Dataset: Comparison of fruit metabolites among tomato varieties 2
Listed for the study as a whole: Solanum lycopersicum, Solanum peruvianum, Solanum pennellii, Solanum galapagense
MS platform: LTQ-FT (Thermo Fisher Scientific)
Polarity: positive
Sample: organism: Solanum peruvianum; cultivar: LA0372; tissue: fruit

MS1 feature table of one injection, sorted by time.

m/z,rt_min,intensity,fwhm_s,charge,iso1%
545.942,13.38,6.3e3,11,-,-
811.378,13.38,4.6e3,17,-,-
343.102,13.41,2.5e4,8,-,-
612.206,13.41,8.9e3,41,-,-
1146.750,13.41,6.0e3,38,-,-
507.170,13.55,1.9e4,12,-,-
278.222,13.55,8.3e3,12,-,-
631.197,13.62,3.7e4,10,-,-
298.114,13.62,1.9e4,10,-,-
382.029,13.62,1.1e4,37,-,-
380.036,13.62,7.2e3,47,-,-
609.241,13.62,4.1e3,16,-,-
294.264,13.65,2.8e4,12,-,-
207.159,13.68,1.1e4,47,-,-
224.186,13.72,9.2e3,61,-,-
160.128,13.75,3.3e4,8,-,-
266.232,13.75,2.8e4,63,-,-
195.088,13.75,1.6e4,14,-,-
322.113,13.75,1.5e4,8,-,-
305.087,13.75,1.5e4,8,-,-
812.418,13.78,7.8e3,30,-,-
625.275,13.78,5.2e3,22,-,-
369.139,13.81,3.2e4,6,-,-
541.281,13.81,1.1e4,46,-,-
610.294,13.81,8.0e3,45,-,-
540.611,13.85,3.7e4,123,-,-
249.206,13.85,3.3e4,39,-,-
469.353,13.85,2.2e4,122,-,-
1119.723,13.85,1.2e4,95,-,-
324.207,13.85,1.0e4,62,-,-
378.042,13.88,5.6e3,96,-,-
380.042,13.88,4.7e3,36,-,-
294.264,13.92,2.8e4,29,-,-
1140.652,13.92,5.3e3,12,-,-
142.097,13.95,2.6e4,73,-,-
381.035,13.95,1.6e4,115,-,-
199.029,13.95,7.5e3,20,-,-
347.189,13.99,1.6e4,10,-,-
362.144,13.99,1.5e4,6,-,-
279.159,13.99,6.0e3,14,-,-
410.159,14.02,2.5e4,10,-,-
195.088,14.02,1.6e4,14,-,-
607.258,14.05,5.3e4,8,-,-
449.224,14.05,3.5e4,8,-,-
624.285,14.05,1.9e4,10,-,-
376.041,14.05,1.6e4,27,-,-
1124.676,14.05,7.0e3,50,-,-
1139.651,14.09,7.9e3,16,-,-
373.113,14.12,1.9e4,6,-,-
466.169,14.24,5.9e4,7,-,-
414.284,14.24,4.9e4,10,-,-
612.207,14.24,1.8e4,14,-,-
207.110,14.27,5.0e4,10,-,-
235.176,14.27,1.2e4,18,-,-
382.029,14.33,1.1e4,42,-,-
249.206,14.36,2.5e4,7,-,-
540.946,14.36,2.4e4,7,-,-
236.184,14.38,3.9e4,18,-,-
302.105,14.41,3.7e4,6,-,-
416.204,14.43,3.6e4,6,-,-
265.154,14.43,3.2e4,5,-,-
407.219,14.47,4.8e4,4,-,-
415.713,14.49,3.3e4,9,-,-
142.097,14.52,4.0e4,18,-,-
283.121,14.52,3.8e4,4,-,-
787.229,14.54,2.8e4,14,-,-
300.108,14.56,1.3e4,6,-,-
143.118,14.56,8.8e3,13,-,-
142.098,14.59,2.6e4,6,-,-
235.179,14.59,2.3e4,11,-,-
1139.649,14.59,7.3e3,26,-,-
294.264,14.62,2.7e4,22,-,-
469.353,14.62,2.1e4,22,-,-
309.997,14.62,8.5e3,20,-,-
540.946,14.64,2.5e4,17,-,-
379.038,14.67,4.3e4,9,-,-
249.206,14.67,3.1e4,12,-,-
266.142,14.67,2.9e4,9,-,-
195.088,14.67,1.7e4,15,-,-
198.185,14.67,1.5e4,78,-,-
335.133,14.67,1.2e4,9,-,-
220.118,14.70,5.3e4,9,-,-
541.280,14.70,1.1e4,40,-,-
470.357,14.70,8.6e3,23,-,-
249.199,14.70,3.8e3,14,-,-
378.039,14.73,2.2e4,97,-,-
377.998,14.73,3.4e3,19,-,-
302.106,14.76,6.4e4,9,-,-
507.170,14.76,3.9e4,10,-,-
345.118,14.76,2.3e4,8,-,-
609.290,14.76,2.0e4,21,-,-
729.208,14.76,1.7e4,8,-,-
381.035,14.76,1.5e4,54,-,-
142.097,14.80,3.2e4,38,-,-
294.264,14.80,2.6e4,12,-,-
811.435,14.80,5.4e3,12,-,-
388.123,14.83,4.8e4,8,-,-
265.155,14.86,1.5e4,10,-,-
236.184,14.89,4.0e4,18,-,-
391.284,14.89,1.1e4,51,-,-
612.207,14.89,9.5e3,62,-,-
609.298,14.89,8.0e3,120,-,-
1101.662,14.89,7.5e3,14,-,-
1124.678,14.92,6.0e3,18,-,-
531.317,14.96,2.3e4,8,-,-
378.042,14.96,5.9e3,39,-,-
294.264,14.99,2.6e4,8,-,-
517.155,15.02,5.3e4,8,-,-
611.286,15.02,2.6e4,212,-,-
265.155,15.02,1.1e4,6,-,-
377.034,15.02,4.0e3,26,-,-
631.197,15.06,2.9e4,8,-,-
199.029,15.06,5.6e3,22,-,-
540.228,15.09,2.6e4,8,-,-
294.264,15.09,2.6e4,16,-,-
267.236,15.13,4.3e3,16,-,-
343.102,15.16,1.3e4,8,-,-
324.207,15.16,9.7e3,41,-,-
380.036,15.16,4.3e3,18,-,-
315.107,15.19,3.3e4,10,-,-
224.186,15.19,1.0e4,95,-,-
469.353,15.29,2.0e4,51,-,-
810.878,15.29,1.1e4,12,-,-
252.217,15.29,1.1e4,29,-,-
812.418,15.29,9.0e3,47,-,-
540.612,15.33,4.2e4,124,3,68
249.206,15.33,3.4e4,37,-,-
610.273,15.33,2.2e4,123,-,-
266.232,15.36,2.9e4,91,-,-
308.000,15.36,1.4e4,57,-,-
1139.650,15.36,9.4e3,23,-,-
359.097,15.40,4.3e4,8,-,-
378.044,15.40,5.7e3,59,-,-
505.155,15.43,3.0e4,13,-,-
709.196,15.43,1.7e4,13,-,-
382.029,15.43,1.2e4,101,-,-
309.998,15.43,9.9e3,55,-,-
810.377,15.47,1.2e4,81,-,-
380.041,15.47,3.8e3,27,-,-
343.102,15.50,2.0e4,13,-,-
381.035,15.50,1.6e4,35,-,-
143.118,15.50,1.1e4,49,-,-
239.212,15.50,8.1e3,45,-,-
522.181,15.54,2.4e4,11,-,-
199.029,15.54,6.6e3,45,-,-
142.098,15.64,3.4e4,10,-,-
294.264,15.64,2.7e4,41,-,-
151.075,15.68,4.9e4,12,-,-
250.209,15.68,7.7e3,55,-,-
531.170,15.71,3.9e4,8,-,-
1124.679,15.71,1.2e4,18,-,-
554.294,15.74,1.0e4,14,-,-
1139.649,15.74,6.1e3,10,-,-
305.123,15.77,6.3e4,6,-,-
379.038,15.77,4.9e4,63,-,-
298.186,15.77,2.0e4,10,-,-
236.114,15.77,8.2e3,10,-,-
265.155,15.81,4.0e4,8,-,-
340.160,15.81,3.5e4,10,-,-
505.155,15.81,3.2e4,8,-,-
469.353,15.81,2.2e4,32,-,-
143.118,15.84,1.1e4,24,-,-
391.284,15.84,1.0e4,62,-,-
389.107,15.91,4.7e4,8,-,-
239.212,15.91,1.1e4,16,-,-
428.212,15.94,2.9e4,8,-,-
362.144,15.94,1.5e4,12,-,-
343.123,15.94,1.3e4,8,-,-
252.217,15.94,1.2e4,50,-,-
324.207,15.94,1.1e4,26,-,-
329.123,15.98,3.8e4,8,-,-
376.042,15.98,2.2e4,28,-,-
1118.721,15.98,2.0e4,111,1,80
355.101,15.98,1.9e4,14,-,-
198.185,15.98,1.7e4,24,-,-
266.232,16.01,3.4e4,22,-,-
384.129,16.01,2.1e4,8,-,-
1123.675,16.04,1.3e4,119,-,-
428.176,16.08,4.6e4,8,-,-
540.946,16.08,3.4e4,64,-,-
411.150,16.08,3.2e4,8,-,-
340.160,16.11,3.7e4,10,-,-
431.155,16.11,3.5e4,8,-,-
195.088,16.11,1.6e4,43,-,-
517.155,16.18,5.9e4,8,-,-
379.038,16.18,5.4e4,110,-,-
609.270,16.18,5.3e4,31,-,-
309.998,16.18,1.3e4,18,-,-
810.881,16.18,9.7e3,56,-,-
236.184,16.21,4.1e4,18,-,-
378.175,16.21,2.6e4,13,-,-
207.159,16.21,1.2e4,11,-,-
297.136,16.25,1.3e4,10,-,-
378.039,16.28,2.0e4,52,-,-
469.353,16.28,1.9e4,16,1,48
266.233,16.32,3.2e4,27,-,-
343.102,16.32,1.6e4,16,-,-
378.046,16.32,5.1e3,16,-,-
375.128,16.35,5.3e4,8,-,-
249.206,16.35,2.9e4,20,1,23
294.264,16.35,2.7e4,37,-,-
810.377,16.35,1.4e4,28,-,-
709.244,16.38,2.4e4,5,-,-
195.088,16.38,1.6e4,35,-,-
612.208,16.38,1.1e4,40,-,-
235.183,16.38,5.2e3,28,-,-
445.204,16.41,6.2e4,11,-,-
547.191,16.41,2.1e4,9,-,-
773.197,16.44,4.7e4,9,-,-
1103.700,16.44,1.3e4,60,-,-
378.042,16.47,7.7e3,29,-,-
197.081,16.50,5.7e4,6,-,-
725.276,16.50,3.6e4,8,-,-
445.213,16.50,1.7e4,9,-,-
198.185,16.50,1.2e4,19,-,-
239.212,16.50,1.1e4,11,-,-
249.206,16.54,3.1e4,19,-,-
325.113,16.57,1.1e4,11,-,-
142.097,16.60,5.0e4,39,-,-
727.312,16.60,2.1e4,7,-,-
810.398,16.62,2.9e4,23,-,-
818.410,16.62,1.7e4,28,-,-
455.347,16.65,5.2e4,10,-,-
433.169,16.65,4.3e4,9,-,-
208.146,16.65,2.5e4,7,-,-
236.178,16.65,7.9e3,14,-,-
413.300,16.68,2.4e4,9,-,-
340.139,16.77,6.7e4,9,-,-
236.184,16.77,4.1e4,17,-,-
325.092,16.80,5.0e4,15,-,-
428.176,16.83,4.6e4,9,-,-
393.139,16.83,3.2e4,7,-,-
381.035,16.83,1.8e4,31,-,-
377.041,16.86,5.3e4,54,-,-
236.184,16.86,4.2e4,15,-,-
249.206,16.86,2.9e4,19,-,-
198.185,16.86,1.1e4,14,-,-
818.913,16.86,1.0e4,43,-,-
324.207,16.86,9.8e3,23,-,-
325.149,16.89,5.5e4,7,-,-
1119.724,16.89,1.7e4,15,-,-
252.217,16.89,1.3e4,15,-,-
308.001,16.89,1.1e4,60,-,-
610.294,16.89,6.2e3,11,-,-
266.233,16.92,3.1e4,29,-,-
536.197,16.95,3.9e4,8,-,-
469.354,16.95,2.3e4,52,-,-
519.170,16.95,1.9e4,10,-,-
151.075,16.98,4.1e4,10,-,-
348.165,16.98,3.8e4,10,-,-
198.185,16.98,1.3e4,12,-,-
811.440,16.98,5.3e3,13,-,-
403.196,17.01,6.4e4,10,-,-
345.118,17.01,4.3e4,10,-,-
224.186,17.01,1.4e4,22,-,-
195.088,17.01,1.2e4,8,-,-
377.045,17.01,5.0e3,13,-,-
142.097,17.05,4.7e4,21,-,-
1102.698,17.08,2.9e4,198,-,-
610.273,17.08,2.4e4,64,-,-
566.281,17.14,2.1e4,8,-,-
295.138,17.18,3.2e4,6,-,-
609.291,17.18,2.2e4,172,1,29
198.185,17.18,1.2e4,12,-,-
810.881,17.18,8.4e3,62,-,-
325.092,17.21,3.8e4,16,-,-
551.270,17.24,4.8e4,12,-,-
317.123,17.24,3.7e4,10,-,-
405.139,17.24,3.5e4,8,-,-
344.106,17.24,3.1e4,10,-,-
380.028,17.24,1.5e4,18,-,-
142.098,17.28,4.9e4,10,-,-
810.381,17.28,1.4e4,69,-,-
195.088,17.28,1.3e4,10,-,-
1495.783,17.28,8.0e3,28,-,-
249.206,17.31,2.6e4,16,-,-
387.201,17.31,1.8e4,8,-,-
239.212,17.31,8.5e3,8,-,-
1102.663,17.31,6.8e3,10,-,-
609.270,17.34,5.5e4,164,-,-
810.899,17.34,1.4e4,14,-,-
302.106,17.38,4.2e4,8,-,-
811.438,17.38,4.9e3,14,-,-
380.042,17.38,4.2e3,14,-,-
343.103,17.41,5.9e4,10,-,-
787.231,17.41,3.9e4,12,-,-
935.244,17.45,2.9e4,10,-,-
266.233,17.45,2.5e4,18,-,-
198.185,17.45,1.3e4,18,-,-
391.284,17.45,8.9e3,78,-,-
327.107,17.51,6.4e4,12,-,-
239.212,17.51,1.0e4,27,-,-
295.138,17.55,2.6e4,6,-,-
420.186,17.58,2.7e4,10,-,-
469.354,17.62,2.3e4,12,-,-
252.217,17.62,1.0e4,46,-,-
294.264,17.65,2.7e4,78,-,-
857.417,17.71,3.1e4,9,-,-
610.211,17.71,1.2e4,8,-,-
492.186,17.74,4.4e4,9,-,-
378.043,17.74,8.8e3,44,-,-
142.098,17.77,5.3e4,42,-,-
319.139,17.77,3.0e4,8,-,-
199.029,17.77,6.3e3,17,-,-
540.603,17.77,4.5e3,13,-,-
407.155,17.81,4.8e4,7,-,-
1495.780,17.81,1.2e4,11,-,-
963.378,17.84,4.8e4,11,1,58
709.198,17.84,2.5e4,7,-,-
987.464,17.87,2.1e4,9,2,110
430.183,17.87,6.7e3,11,-,-
379.038,17.89,4.3e4,12,-,-
430.190,17.89,3.2e4,12,-,-
198.185,17.92,1.3e4,29,-,-
388.254,17.95,5.8e4,9,-,-
629.256,17.95,4.6e4,7,-,-
409.112,17.95,3.8e4,7,-,-
374.143,17.95,2.6e4,7,-,-
423.150,17.98,6.2e4,11,-,-
236.184,17.98,3.7e4,11,-,-
467.285,17.98,1.1e4,14,-,-
239.212,17.98,1.0e4,23,-,-
405.139,18.01,2.8e4,11,-,-
357.118,18.01,1.4e4,7,-,-
440.176,18.01,1.3e4,9,-,-
549.245,18.01,1.3e4,7,-,-
818.913,18.01,1.0e4,15,-,-
324.207,18.01,9.7e3,42,-,-
195.088,18.04,1.7e4,7,-,-
382.030,18.04,1.3e4,100,-,-
1119.727,18.04,1.2e4,24,-,-
266.233,18.07,3.1e4,11,-,-
294.264,18.07,2.9e4,11,-,-
810.397,18.07,2.4e4,78,-,-
554.236,18.10,1.8e4,5,-,-
252.217,18.10,1.0e4,29,-,-
308.001,18.10,9.8e3,24,-,-
540.603,18.10,6.6e3,27,-,-
377.042,18.13,5.4e4,69,-,-
610.396,18.13,3.0e4,13,-,-
458.159,18.13,1.7e4,9,-,-
541.282,18.13,1.6e4,71,-,-
236.114,18.13,1.0e4,25,-,-
810.434,18.13,9.2e3,11,2,110
380.037,18.13,5.8e3,29,-,-
379.038,18.19,4.3e4,19,-,-
430.190,18.19,3.1e4,9,-,-
143.118,18.19,1.3e4,44,-,-
343.099,18.22,1.4e4,11,-,-
810.884,18.22,8.5e3,16,-,-
447.180,18.26,4.3e4,8,1,23
464.207,18.26,3.2e4,10,-,-
469.354,18.26,2.2e4,32,-,-
195.088,18.26,1.4e4,13,-,-
224.186,18.26,1.0e4,18,-,-
609.242,18.26,8.3e3,13,-,-
492.187,18.29,3.1e4,8,-,-
569.787,18.29,2.4e4,10,-,-
294.264,18.29,2.0e4,10,-,-
818.413,18.29,1.2e4,24,-,-
309.998,18.29,1.1e4,88,-,-
1118.725,18.32,2.1e4,30,-,-
379.039,18.35,4.4e4,20,-,-
142.098,18.39,6.7e4,41,-,-
365.181,18.39,4.3e4,8,-,-
619.210,18.45,2.4e4,8,-,-
207.159,18.45,1.3e4,62,-,-
469.355,18.49,1.9e4,23,-,-
469.301,18.49,1.5e4,14,-,-
610.213,18.49,1.0e4,60,-,-
330.174,18.52,2.7e4,8,-,-
225.149,18.55,4.1e4,7,-,-
810.937,18.55,9.1e3,26,-,-
236.184,18.61,4.2e4,10,-,-
445.129,18.61,2.6e4,7,-,-
381.036,18.61,1.8e4,64,-,-
1103.705,18.61,1.1e4,26,-,-
249.206,18.65,3.3e4,25,-,-
404.229,18.65,2.8e4,19,-,-
1119.730,18.65,1.3e4,13,-,-
379.039,18.68,5.1e4,22,-,-
198.185,18.68,1.5e4,26,-,-
933.268,18.71,6.6e4,9,1,45
950.268,18.71,9.5e3,9,-,-
609.300,18.71,8.8e3,17,-,-
918.472,18.74,3.9e4,7,-,-
786.431,18.74,3.6e4,7,-,-
460.240,18.74,3.0e4,9,-,-
462.322,18.77,6.6e4,7,-,-
295.103,18.77,3.0e4,7,-,-
549.270,18.77,2.3e4,7,-,-
195.088,18.80,2.0e4,37,-,-
266.233,18.83,3.0e4,21,-,-
309.998,18.83,1.1e4,25,-,-
236.114,18.83,1.0e4,13,-,-
249.206,18.86,3.0e4,8,-,-
990.492,18.86,2.6e4,13,-,-
224.186,18.86,1.3e4,66,-,-
143.118,18.86,9.1e3,15,-,-
818.913,18.86,7.1e3,19,-,-
